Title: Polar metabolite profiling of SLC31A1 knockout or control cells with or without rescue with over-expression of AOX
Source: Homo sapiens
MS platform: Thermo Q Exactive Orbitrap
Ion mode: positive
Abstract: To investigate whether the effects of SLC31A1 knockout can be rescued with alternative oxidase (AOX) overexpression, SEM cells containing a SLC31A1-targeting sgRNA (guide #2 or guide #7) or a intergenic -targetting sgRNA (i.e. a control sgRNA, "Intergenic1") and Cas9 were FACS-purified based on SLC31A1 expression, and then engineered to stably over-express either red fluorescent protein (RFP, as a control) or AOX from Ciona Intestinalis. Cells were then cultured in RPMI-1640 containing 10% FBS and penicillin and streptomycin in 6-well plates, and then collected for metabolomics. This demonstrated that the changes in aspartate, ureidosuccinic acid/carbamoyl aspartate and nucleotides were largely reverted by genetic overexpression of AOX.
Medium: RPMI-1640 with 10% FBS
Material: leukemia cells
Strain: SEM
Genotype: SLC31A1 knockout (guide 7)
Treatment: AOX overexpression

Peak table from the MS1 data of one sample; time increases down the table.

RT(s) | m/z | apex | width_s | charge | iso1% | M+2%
135 | 180.102 | 9.0e4 | 36 | - | - | -
135 | 393.158 | 8.6e4 | 40 | - | - | -
135 | 165.102 | 6.9e4 | 27 | - | - | -
135 | 436.046 | 5.5e4 | 14 | - | - | -
135 | 251.176 | 5.3e4 | 17 | - | - | -
135 | 193.134 | 4.9e4 | 40 | - | - | -
135 | 484.036 | 4.6e4 | 11 | - | - | -
135 | 75.055 | 3.7e4 | 11 | - | - | -
137 | 813.678 | 3.7e5 | 61 | 1 | 53 | -
137 | 256.175 | 2.6e5 | 27 | - | - | -
137 | 446.992 | 1.5e5 | 14 | - | - | -
137 | 198.149 | 1.4e5 | 36 | - | - | -
137 | 283.175 | 1.3e5 | 33 | - | - | -
137 | 842.653 | 1.3e5 | 58 | 1 | 49 | -
137 | 517.121 | 8.5e4 | 26 | - | - | -
137 | 176.082 | 8.2e4 | 45 | - | - | -
137 | 787.659 | 7.9e4 | 48 | - | - | -
137 | 216.159 | 7.5e4 | 21 | - | - | -
137 | 846.659 | 7.4e4 | 11 | - | - | -
137 | 818.636 | 7.1e4 | 23 | - | - | -
137 | 198.113 | 6.9e4 | 42 | - | - | -
137 | 156.081 | 5.8e4 | 8 | - | - | -
137 | 259.150 | 5.7e4 | 14 | - | - | -
137 | 870.687 | 5.7e4 | 33 | - | - | -
137 | 74.060 | 4.4e4 | 15 | - | - | -
137 | 209.138 | 4.3e4 | 12 | - | - | -
137 | 113.107 | 4.2e4 | 11 | - | - | -
137 | 174.076 | 4.2e4 | 12 | - | - | -
138 | 370.045 | 2.1e5 | 30 | - | - | -
138 | 206.093 | 1.3e5 | 39 | - | - | -
138 | 369.037 | 1.2e5 | 20 | - | - | -
138 | 528.180 | 1.2e5 | 17 | - | - | -
138 | 365.007 | 1.1e5 | 18 | - | - | -
138 | 193.061 | 9.9e4 | 83 | - | - | -
138 | 343.039 | 8.1e4 | 26 | - | - | -
138 | 421.016 | 7.9e4 | 24 | - | - | -
138 | 355.171 | 7.4e4 | 27 | - | - | -
138 | 302.196 | 7.1e4 | 6 | - | - | -
138 | 367.005 | 6.5e4 | 17 | - | - | -
138 | 283.073 | 6.4e4 | 18 | - | - | -
138 | 336.064 | 6.0e4 | 20 | - | - | -
138 | 158.118 | 4.9e4 | 24 | - | - | -
138 | 353.115 | 4.6e4 | 8 | - | - | -
141 | 222.032 | 3.2e5 | 23 | - | - | -
141 | 307.187 | 2.1e5 | 24 | - | - | -
141 | 232.108 | 1.9e5 | 35 | - | - | -
141 | 394.069 | 9.9e4 | 27 | - | - | -
141 | 156.138 | 8.0e4 | 56 | - | - | -
141 | 400.242 | 7.9e4 | 30 | - | - | -
141 | 152.107 | 6.7e4 | 20 | - | - | -
141 | 331.139 | 6.3e4 | 38 | - | - | -
141 | 197.128 | 5.5e4 | 21 | - | - | -
141 | 183.102 | 5.4e4 | 31 | - | - | -
141 | 90.091 | 4.5e4 | 9 | - | - | -
141 | 135.102 | 4.0e4 | 15 | - | - | -
143 | 231.124 | 1.6e5 | 27 | - | - | -
143 | 338.098 | 1.5e5 | 35 | - | - | -
143 | 461.009 | 1.4e5 | 26 | - | - | -
143 | 180.077 | 8.3e4 | 33 | - | - | -
143 | 260.103 | 8.2e4 | 32 | - | - | -
143 | 260.134 | 6.4e4 | 26 | - | - | -
144 | 322.102 | 2.5e5 | 41 | - | - | -
144 | 261.087 | 2.5e5 | 33 | - | - | -
144 | 227.103 | 1.6e5 | 66 | - | - | -
144 | 568.990 | 1.4e5 | 17 | - | - | -
144 | 439.026 | 1.4e5 | 29 | - | - | -
144 | 409.030 | 1.2e5 | 24 | - | - | -
144 | 405.078 | 1.0e5 | 17 | - | - | -
144 | 247.119 | 7.9e4 | 24 | - | - | -
144 | 377.042 | 5.7e4 | 18 | - | - | -
144 | 160.133 | 5.4e4 | 36 | - | - | -
146 | 178.098 | 3.5e5 | 32 | - | - | -
146 | 405.139 | 2.4e5 | 38 | 1 | 22 | -
146 | 241.082 | 2.3e5 | 18 | - | - | -
146 | 208.016 | 1.8e5 | 21 | - | - | -
146 | 449.112 | 1.4e5 | 29 | - | - | -
146 | 167.073 | 1.3e5 | 11 | - | - | -
146 | 586.122 | 1.0e5 | 11 | - | - | -
146 | 169.086 | 1.0e5 | 39 | - | - | -
146 | 234.077 | 9.9e4 | 45 | - | - | -
146 | 196.097 | 8.8e4 | 30 | - | - | -
146 | 255.061 | 8.7e4 | 26 | - | - | -
146 | 186.113 | 5.9e4 | 21 | - | - | -
146 | 156.102 | 5.4e4 | 32 | - | - | -
146 | 477.106 | 4.4e4 | 9 | - | - | -
146 | 154.044 | 4.4e4 | 11 | - | - | -
147 | 136.063 | 2.6e5 | 26 | - | - | -
147 | 283.030 | 2.4e5 | 24 | - | - | -
147 | 211.108 | 2.4e5 | 32 | - | - | -
147 | 216.123 | 2.2e5 | 36 | - | - | -
147 | 398.046 | 1.7e5 | 27 | - | - | -
147 | 167.074 | 1.6e5 | 27 | - | - | -
147 | 211.045 | 1.4e5 | 20 | - | - | -
147 | 220.072 | 1.2e5 | 35 | - | - | -
147 | 174.149 | 1.2e5 | 23 | - | - | -
147 | 815.689 | 9.8e4 | 76 | - | - | -
147 | 139.123 | 9.8e4 | 66 | - | - | -
147 | 181.097 | 9.2e4 | 38 | - | - | -
147 | 300.071 | 8.5e4 | 21 | - | - | -
147 | 437.046 | 7.7e4 | 17 | - | - | -
147 | 220.108 | 7.2e4 | 38 | - | - | -
147 | 276.097 | 5.5e4 | 29 | - | - | -
147 | 413.125 | 4.7e4 | 8 | - | - | -
149 | 212.149 | 2.2e5 | 26 | - | - | -
149 | 215.139 | 1.3e5 | 32 | - | - | -
149 | 295.092 | 1.2e5 | 57 | - | - | -
149 | 138.079 | 1.0e5 | 23 | - | - | -
149 | 310.103 | 9.4e4 | 29 | - | - | -
149 | 177.112 | 6.8e4 | 32 | - | - | -
149 | 239.079 | 6.8e4 | 23 | - | - | -
149 | 522.081 | 6.6e4 | 21 | - | - | -
149 | 142.086 | 6.1e4 | 14 | - | - | -
149 | 299.003 | 4.8e4 | 11 | - | - | -
149 | 237.098 | 4.3e4 | 18 | - | - | -
150 | 294.054 | 1.4e5 | 21 | - | - | -
150 | 120.066 | 1.1e5 | 70 | - | - | -
150 | 270.109 | 6.5e4 | 23 | - | - | -
150 | 153.102 | 5.4e4 | 14 | - | - | -
152 | 148.087 | 2.5e5 | 32 | - | - | -
152 | 133.086 | 9.1e4 | 35 | - | - | -
152 | 214.107 | 8.8e4 | 37 | - | - | -
152 | 425.074 | 7.9e4 | 15 | - | - | -
152 | 179.082 | 6.9e4 | 39 | - | - | -
152 | 141.102 | 6.5e4 | 33 | - | - | -
152 | 184.133 | 5.9e4 | 11 | - | - | -
153 | 355.113 | 2.1e5 | 33 | - | - | -
153 | 167.087 | 1.2e5 | 20 | - | - | -
153 | 870.989 | 8.6e4 | 9 | - | - | -
153 | 371.107 | 7.3e4 | 24 | - | - | -
153 | 221.056 | 5.8e4 | 20 | - | - | -
153 | 222.053 | 5.1e4 | 11 | - | - | -
153 | 188.128 | 5.0e4 | 18 | - | - | -
153 | 364.059 | 4.6e4 | 14 | - | - | -
155 | 168.123 | 3.2e5 | 28 | - | - | -
155 | 168.079 | 1.5e5 | 30 | - | - | -
155 | 199.097 | 1.1e5 | 42 | - | - | -
155 | 376.058 | 9.4e4 | 34 | - | - | -
155 | 124.076 | 7.8e4 | 61 | - | - | -
155 | 341.141 | 6.1e4 | 14 | - | - | -
155 | 373.062 | 5.6e4 | 11 | - | - | -
155 | 251.047 | 4.8e4 | 14 | - | - | -
155 | 265.129 | 4.3e4 | 12 | - | - | -
156 | 208.108 | 2.4e5 | 36 | - | - | -
156 | 360.180 | 9.1e4 | 33 | - | - | -
156 | 172.097 | 7.8e4 | 46 | - | - | -
156 | 767.533 | 6.5e4 | 25 | - | - | -
156 | 702.535 | 6.1e4 | 12 | - | - | -
156 | 128.143 | 5.4e4 | 57 | - | - | -
156 | 664.454 | 5.3e4 | 18 | - | - | -
156 | 290.269 | 4.6e4 | 14 | - | - | -
158 | 251.103 | 2.8e5 | 34 | - | - | -
158 | 120.068 | 2.3e5 | 30 | - | - | -
158 | 421.134 | 2.2e5 | 31 | - | - | -
158 | 388.056 | 2.0e5 | 22 | - | - | -
158 | 130.086 | 1.4e5 | 25 | - | - | -
158 | 462.966 | 1.0e5 | 33 | - | - | -
158 | 188.055 | 9.9e4 | 42 | - | - | -
158 | 169.133 | 9.3e4 | 34 | - | - | -
158 | 506.085 | 6.5e4 | 33 | - | - | -
158 | 435.314 | 6.5e4 | 28 | - | - | -
158 | 139.050 | 5.6e4 | 15 | - | - | -
159 | 181.026 | 7.5e4 | 20 | - | - | -
159 | 139.095 | 5.6e4 | 15 | - | - | -
161 | 349.150 | 7.0e4 | 24 | - | - | -
161 | 385.087 | 6.8e4 | 21 | - | - | -
161 | 213.124 | 6.1e4 | 39 | - | - | -
161 | 363.025 | 5.5e4 | 10 | - | - | -
162 | 351.165 | 1.8e5 | 31 | - | - | -
162 | 267.097 | 1.6e5 | 45 | - | - | -
162 | 311.185 | 1.6e5 | 34 | - | - | -
162 | 299.087 | 1.2e5 | 34 | - | - | -
162 | 227.066 | 1.1e5 | 40 | - | - | -
162 | 152.082 | 1.1e5 | 25 | - | - | -
162 | 118.050 | 9.5e4 | 16 | - | - | -
162 | 475.073 | 9.3e4 | 25 | - | - | -
162 | 237.087 | 7.6e4 | 46 | - | - | -
162 | 152.100 | 6.9e4 | 19 | - | - | -
162 | 197.045 | 6.5e4 | 10 | - | - | -
162 | 194.085 | 6.4e4 | 35 | - | - | -
162 | 208.170 | 5.2e4 | 6 | - | - | -
164 | 128.051 | 3.7e5 | 21 | - | - | -
164 | 111.055 | 3.0e5 | 55 | - | - | -
164 | 554.105 | 2.2e5 | 25 | 1 | 33 | -
164 | 134.047 | 1.1e5 | 39 | - | - | -
164 | 365.093 | 9.4e4 | 43 | - | - | -
164 | 681.477 | 5.0e4 | 18 | - | - | -
165 | 166.107 | 2.0e5 | 28 | - | - | -
165 | 166.040 | 1.8e5 | 39 | - | - | -
165 | 148.063 | 1.3e5 | 34 | - | - | -
165 | 229.071 | 1.2e5 | 46 | - | - | -
165 | 166.050 | 1.1e5 | 48 | - | - | -
165 | 127.055 | 1.0e5 | 16 | - | - | -
165 | 298.096 | 9.3e4 | 24 | - | - | -
165 | 157.170 | 8.7e4 | 51 | - | - | -
165 | 161.165 | 6.6e4 | 21 | - | - | -
167 | 304.299 | 3.5e5 | 37 | 1 | 23 | -
167 | 197.092 | 3.1e5 | 54 | - | - | -
167 | 278.113 | 2.5e5 | 66 | - | - | -
167 | 166.153 | 1.7e5 | 16 | - | - | -
167 | 134.081 | 1.5e5 | 22 | - | - | -
167 | 166.086 | 1.5e5 | 9 | - | - | -
167 | 168.101 | 1.2e5 | 37 | - | - | -
167 | 332.330 | 1.1e5 | 42 | - | - | -
167 | 341.043 | 1.1e5 | 27 | - | - | -
167 | 150.068 | 1.0e5 | 40 | - | - | -
167 | 89.060 | 8.3e4 | 34 | - | - | -
167 | 229.154 | 7.4e4 | 40 | - | - | -
167 | 241.155 | 5.3e4 | 15 | - | - | -
168 | 250.119 | 3.3e5 | 61 | - | - | -
168 | 500.196 | 1.3e5 | 16 | - | - | -
168 | 100.076 | 7.6e4 | 45 | - | - | -
168 | 317.097 | 7.2e4 | 10 | - | - | -
168 | 771.563 | 6.5e4 | 13 | - | - | -
170 | 146.980 | 2.6e5 | 43 | - | - | -
170 | 278.074 | 1.5e5 | 21 | - | - | -
170 | 208.154 | 1.4e5 | 34 | - | - | -
170 | 273.060 | 1.1e5 | 19 | - | - | -
170 | 281.113 | 9.6e4 | 37 | - | - | -
170 | 268.960 | 8.7e4 | 30 | - | - | -
170 | 171.065 | 8.3e4 | 13 | - | - | -
170 | 761.986 | 8.3e4 | 30 | - | - | -
170 | 196.080 | 8.2e4 | 43 | - | - | -
170 | 228.087 | 7.6e4 | 55 | - | - | -
170 | 280.092 | 7.4e4 | 27 | - | - | -
170 | 236.103 | 7.1e4 | 30 | - | - | -
170 | 478.091 | 7.0e4 | 37 | - | - | -
170 | 339.081 | 6.2e4 | 24 | - | - | -
170 | 128.143 | 5.9e4 | 9 | - | - | -
170 | 174.112 | 5.6e4 | 9 | - | - | -
171 | 280.129 | 1.3e5 | 30 | - | - | -
171 | 141.055 | 1.1e5 | 22 | - | - | -
171 | 202.108 | 8.6e4 | 48 | - | - | -
171 | 151.050 | 8.4e4 | 21 | - | - | -
171 | 172.116 | 8.4e4 | 88 | - | - | -
171 | 146.081 | 7.6e4 | 74 | - | - | -
171 | 266.076 | 7.2e4 | 25 | - | - | -
171 | 122.060 | 6.1e4 | 10 | - | - | -
171 | 153.091 | 5.0e4 | 13 | - | - | -
173 | 170.118 | 2.2e5 | 27 | - | - | -
173 | 158.081 | 1.5e5 | 43 | - | - | -
173 | 283.092 | 1.1e5 | 49 | - | - | -
173 | 198.076 | 1.0e5 | 40 | - | - | -
173 | 295.139 | 6.4e4 | 19 | - | - | -
173 | 113.107 | 6.1e4 | 27 | - | - | -
173 | 622.069 | 5.7e4 | 12 | - | - | -
174 | 196.061 | 2.8e5 | 64 | - | - | -
174 | 524.097 | 1.7e5 | 42 | - | - | -
174 | 498.879 | 1.5e5 | 28 | - | - | -
174 | 243.112 | 1.3e5 | 13 | - | - | -
174 | 298.139 | 1.1e5 | 24 | - | - | -
174 | 238.118 | 9.6e4 | 52 | - | - | -
174 | 166.075 | 7.8e4 | 25 | - | - | -
174 | 142.123 | 7.1e4 | 31 | - | - | -
176 | 253.082 | 2.2e5 | 27 | - | - | -
176 | 188.128 | 9.0e4 | 33 | - | - | -
176 | 202.180 | 9.0e4 | 46 | - | - | -
176 | 216.050 | 6.7e4 | 12 | - | - | -
177 | 188.092 | 2.4e5 | 40 | - | - | -
177 | 164.082 | 1.4e5 | 70 | - | - | -
179 | 269.113 | 2.5e5 | 55 | - | - | -
179 | 339.128 | 1.1e5 | 33 | - | - | -
180 | 271.092 | 3.2e5 | 31 | - | - | -
180 | 626.009 | 1.7e5 | 19 | - | - | -
180 | 287.123 | 1.4e5 | 58 | - | - | -
180 | 240.087 | 1.0e5 | 27 | - | - | -
180 | 460.070 | 9.6e4 | 13 | - | - | -
180 | 128.071 | 9.3e4 | 65 | - | - | -
180 | 233.085 | 9.1e4 | 21 | - | - | -
180 | 477.106 | 5.8e4 | 24 | - | - | -
180 | 136.112 | 5.1e4 | 10 | - | - | -
182 | 296.123 | 3.7e5 | 61 | 1 | 16 | -
182 | 482.905 | 3.4e5 | 27 | - | - | -
182 | 239.103 | 2.7e5 | 30 | - | - | -
182 | 170.045 | 2.7e5 | 40 | - | - | -
182 | 268.093 | 1.5e5 | 25 | - | - | -
182 | 303.070 | 1.4e5 | 16 | - | - | -
182 | 185.045 | 1.2e5 | 25 | - | - | -
182 | 224.103 | 1.1e5 | 28 | - | - | -
182 | 170.093 | 8.0e4 | 16 | - | - | -
182 | 327.034 | 7.9e4 | 21 | - | - | -
182 | 911.848 | 7.6e4 | 13 | - | - | -
182 | 444.378 | 7.5e4 | 84 | - | - | -
182 | 289.103 | 7.4e4 | 40 | - | - | -
182 | 230.175 | 6.9e4 | 15 | - | - | -
182 | 97.076 | 6.6e4 | 18 | - | - | -
182 | 245.194 | 6.0e4 | 12 | - | - | -
182 | 283.175 | 6.0e4 | 24 | - | - | -
182 | 153.091 | 5.6e4 | 12 | - | - | -
183 | 131.060 | 1.9e5 | 43 | - | - | -
183 | 218.102 | 1.8e5 | 31 | - | - | -
183 | 267.145 | 1.3e5 | 32 | - | - | -
183 | 193.163 | 6.0e4 | 9 | - | - | -
183 | 154.050 | 5.7e4 | 19 | - | - | -
185 | 104.071 | 3.3e5 | 75 | - | - | -
185 | 327.118 | 2.3e5 | 25 | - | - | -
185 | 166.155 | 1.8e5 | 27 | - | - | -
185 | 196.108 | 1.6e5 | 24 | - | - | -
185 | 187.071 | 1.4e5 | 19 | - | - | -
185 | 140.071 | 1.4e5 | 33 | - | - | -
185 | 212.103 | 1.3e5 | 22 | - | - | -
185 | 194.092 | 8.9e4 | 65 | - | - | -
185 | 245.113 | 8.8e4 | 31 | - | - | -
185 | 633.022 | 7.7e4 | 10 | - | - | -
185 | 455.086 | 7.6e4 | 15 | - | - | -
185 | 472.914 | 7.6e4 | 10 | - | - | -
185 | 80.049 | 7.0e4 | 41 | - | - | -
185 | 380.036 | 6.8e4 | 35 | - | - | -
185 | 349.150 | 6.0e4 | 13 | - | - | -
185 | 144.138 | 6.0e4 | 13 | - | - | -
185 | 114.055 | 5.0e4 | 7 | - | - | -
186 | 271.045 | 3.7e5 | 18 | - | - | -
186 | 162.076 | 3.7e5 | 18 | - | - | -
186 | 910.845 | 2.6e5 | 15 | - | - | -
186 | 468.902 | 2.4e5 | 21 | 1 | 25 | -
186 | 894.846 | 2.3e5 | 12 | 1 | 28 | 47
186 | 255.098 | 2.3e5 | 18 | - | - | -
186 | 211.071 | 2.2e5 | 55 | - | - | -
186 | 905.890 | 1.8e5 | 19 | 1 | 50 | 55
186 | 266.113 | 1.7e5 | 63 | - | - | -
186 | 205.082 | 1.7e5 | 22 | - | - | -
186 | 123.079 | 1.4e5 | 37 | - | - | -
186 | 199.108 | 1.3e5 | 31 | - | - | -
186 | 184.084 | 1.3e5 | 24 | - | - | -
186 | 288.119 | 1.2e5 | 19 | - | - | -
186 | 900.854 | 9.7e4 | 9 | - | - | -
186 | 246.170 | 9.7e4 | 16 | - | - | -
186 | 248.103 | 9.3e4 | 67 | - | - | -
186 | 222.032 | 8.6e4 | 15 | - | - | -
186 | 221.056 | 8.0e4 | 29 | - | - | -
186 | 84.064 | 7.6e4 | 84 | - | - | -
186 | 166.111 | 7.6e4 | 21 | - | - | -
186 | 217.071 | 7.5e4 | 9 | - | - | -
186 | 240.143 | 7.0e4 | 82 | - | - | -
186 | 168.098 | 6.2e4 | 28 | - | - | -
186 | 160.061 | 5.8e4 | 9 | - | - | -
186 | 599.056 | 5.7e4 | 13 | - | - | -
186 | 160.133 | 5.6e4 | 25 | - | - | -
188 | 329.097 | 2.1e5 | 24 | - | - | -
188 | 126.055 | 1.9e5 | 44 | - | - | -
188 | 225.087 | 9.7e4 | 40 | - | - | -
188 | 369.091 | 9.5e4 | 57 | - | - | -
188 | 912.842 | 9.1e4 | 16 | - | - | -
188 | 352.320 | 6.2e4 | 21 | - | - | -
188 | 227.212 | 6.0e4 | 16 | - | - | -
189 | 159.076 | 2.7e5 | 43 | - | - | -
189 | 311.073 | 1.2e5 | 10 | - | - | -
189 | 224.055 | 6.6e4 | 12 | - | - | -
189 | 259.092 | 6.4e4 | 24 | - | - | -
189 | 193.159 | 5.5e4 | 65 | - | - | -
189 | 228.232 | 5.3e4 | 21 | - | - | -
191 | 279.058 | 2.0e5 | 22 | - | - | -
191 | 185.081 | 2.0e5 | 16 | - | - | -
191 | 182.092 | 1.8e5 | 43 | - | - | -
191 | 385.048 | 8.3e4 | 18 | - | - | -
191 | 209.092 | 7.6e4 | 72 | - | - | -
191 | 122.060 | 6.0e4 | 15 | - | - | -
191 | 97.102 | 5.5e4 | 10 | - | - | -
191 | 116.071 | 5.1e4 | 16 | - | - | -
192 | 302.050 | 2.5e5 | 13 | - | - | -
192 | 169.061 | 2.1e5 | 21 | - | - | -
192 | 294.108 | 1.6e5 | 73 | - | - | -
192 | 523.955 | 1.5e5 | 19 | - | - | -
192 | 245.065 | 1.4e5 | 23 | - | - | -
192 | 124.039 | 1.3e5 | 26 | - | - | -
192 | 529.015 | 1.2e5 | 9 | - | - | -
192 | 138.079 | 1.1e5 | 40 | - | - | -
192 | 102.068 | 1.0e5 | 22 | - | - | -
192 | 212.149 | 9.9e4 | 12 | - | - | -
192 | 284.124 | 9.3e4 | 34 | - | - | -
192 | 200.092 | 8.9e4 | 49 | - | - | -
192 | 100.063 | 7.0e4 | 7 | - | - | -
192 | 311.087 | 7.0e4 | 22 | - | - | -
192 | 140.082 | 6.9e4 | 21 | - | - | -
192 | 108.068 | 6.5e4 | 29 | - | - | -
192 | 223.071 | 6.4e4 | 16 | - | - | -
192 | 255.061 | 6.1e4 | 9 | - | - | -
192 | 484.901 | 5.7e4 | 22 | - | - | -
193 | 156.066 | 2.6e5 | 53 | - | - | -
193 | 479.944 | 2.2e5 | 46 | - | - | -
193 | 193.078 | 1.8e5 | 12 | - | - | -
193 | 119.060 | 1.4e5 | 29 | - | - | -
193 | 122.079 | 8.7e4 | 16 | - | - | -
193 | 685.015 | 8.1e4 | 25 | - | - | -
193 | 532.015 | 7.5e4 | 15 | - | - | -
193 | 285.094 | 7.1e4 | 25 | - | - | -
193 | 770.597 | 5.4e4 | 7 | - | - | -
193 | 796.580 | 5.0e4 | 19 | - | - | -
195 | 152.071 | 2.3e5 | 19 | - | - | -
195 | 846.897 | 2.2e5 | 12 | 1 | 44 | 33
195 | 154.073 | 1.1e5 | 21 | - | - | -
195 | 107.060 | 9.7e4 | 47 | - | - | -
195 | 285.108 | 9.4e4 | 40 | - | - | -
195 | 289.066 | 8.8e4 | 18 | - | - | -
195 | 288.071 | 8.7e4 | 21 | - | - | -
195 | 112.039 | 8.3e4 | 15 | - | - | -
195 | 336.109 | 4.9e4 | 16 | - | - | -
196 | 177.066 | 2.4e5 | 31 | - | - | -
196 | 185.107 | 7.4e4 | 22 | - | - | -
196 | 129.066 | 6.3e4 | 9 | - | - | -
196 | 184.074 | 5.2e4 | 16 | - | - | -
